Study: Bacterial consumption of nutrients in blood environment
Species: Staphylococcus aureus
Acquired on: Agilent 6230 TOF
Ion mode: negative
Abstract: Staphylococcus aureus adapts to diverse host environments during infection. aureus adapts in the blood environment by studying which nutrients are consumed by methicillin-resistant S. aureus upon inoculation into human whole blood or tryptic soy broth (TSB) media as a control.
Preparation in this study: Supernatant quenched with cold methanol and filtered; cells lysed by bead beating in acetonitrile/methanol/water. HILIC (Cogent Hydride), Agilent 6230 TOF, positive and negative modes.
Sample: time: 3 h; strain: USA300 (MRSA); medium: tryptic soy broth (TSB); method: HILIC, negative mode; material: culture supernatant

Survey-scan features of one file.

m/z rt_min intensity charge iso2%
353.133 3.28 9.2e3 - -
472.170 3.28 9.1e3 - -
312.188 3.28 8.4e3 - -
408.177 3.28 8.2e3 - -
499.196 3.28 7.8e3 - -
300.034 3.28 7.8e3 - -
392.160 3.28 7.6e3 - -
850.345 3.28 7.5e3 - -
240.989 3.28 7.2e3 - -
138.888 3.28 6.7e3 - -
539.240 3.28 6.6e3 - -
354.127 3.28 6.5e3 - -
918.446 3.28 6.5e3 - -
720.326 3.28 6.5e3 - -
214.012 3.28 6.4e3 - -
367.130 3.30 2.2e4 1 -
137.891 3.30 2.0e4 - -
289.072 3.30 1.9e4 - -
496.178 3.30 1.8e4 1 -
373.128 3.30 1.7e4 - -
329.123 3.30 1.3e4 - -
260.086 3.30 1.3e4 - -
315.113 3.30 1.1e4 - -
383.117 3.30 9.8e3 - -
318.101 3.30 8.4e3 - -
519.195 3.30 8.2e3 - -
371.032 3.30 7.1e3 - -
450.156 3.30 6.9e3 - -
240.995 3.30 6.7e3 - -
350.169 3.31 1.9e4 - -
312.060 3.31 1.7e4 - -
420.160 3.31 1.6e4 - -
442.161 3.31 1.5e4 - -
584.166 3.31 1.3e4 - -
212.016 3.31 1.3e4 - -
510.175 3.31 1.2e4 1 -
416.141 3.31 1.2e4 - -
317.102 3.31 1.1e4 - -
261.065 3.31 9.9e3 - -
464.174 3.31 8.0e3 - -
293.063 3.33 5.2e4 1 38
422.147 3.33 1.7e4 - -
369.138 3.33 1.5e4 - -
342.165 3.33 1.4e4 - -
266.072 3.33 1.1e4 - -
417.075 3.33 1.1e4 - -
318.107 3.33 1.0e4 - -
320.086 3.33 1.0e4 - -
335.082 3.33 9.6e3 - -
653.293 3.33 9.2e3 - -
291.082 3.33 8.2e3 - -
507.230 3.33 8.1e3 - -
444.165 3.33 7.7e3 - -
776.981 3.33 7.6e3 - -
599.233 3.33 7.0e3 - -
230.156 3.33 6.3e3 - -
529.220 3.33 6.3e3 - -
652.304 3.33 6.1e3 - -
486.183 3.35 4.0e4 1 22
264.074 3.35 2.3e4 - -
568.157 3.35 1.8e4 - -
679.002 3.35 1.5e4 - -
617.003 3.35 1.2e4 - -
417.139 3.35 1.1e4 - -
396.162 3.35 1.0e4 - -
581.223 3.35 7.0e3 - -
798.965 3.35 6.7e3 - -
559.044 3.36 3.4e4 1 -
657.020 3.36 2.1e4 - -
415.149 3.36 1.5e4 - -
667.297 3.36 8.8e3 - -
513.118 3.36 8.6e3 - -
806.111 3.36 8.2e3 - -
457.085 3.36 7.5e3 - -
557.001 3.36 6.9e3 - -
643.283 3.36 6.5e3 - -
497.044 3.38 3.5e4 - -
573.252 3.38 1.5e4 1 -
688.336 3.38 1.1e4 - -
695.264 3.38 1.0e4 - -
669.251 3.38 9.1e3 - -
660.231 3.38 8.7e3 - -
623.200 3.38 7.8e3 - -
614.272 3.38 7.4e3 - -
429.218 3.38 7.0e3 - -
551.154 3.38 6.8e3 - -
339.099 3.38 6.5e3 - -
959.110 3.38 6.2e3 - -
686.157 3.40 5.2e4 1 8
441.034 3.40 1.9e4 - -
385.137 3.40 1.4e4 - -
1021.124 3.40 1.4e4 1 -
538.149 3.40 1.3e4 - -
730.259 3.40 1.2e4 - -
603.230 3.40 1.2e4 - -
625.205 3.40 1.2e4 - -
654.303 3.40 1.2e4 - -
613.274 3.40 1.1e4 - -
653.284 3.40 1.0e4 - -
606.175 3.40 7.7e3 - -
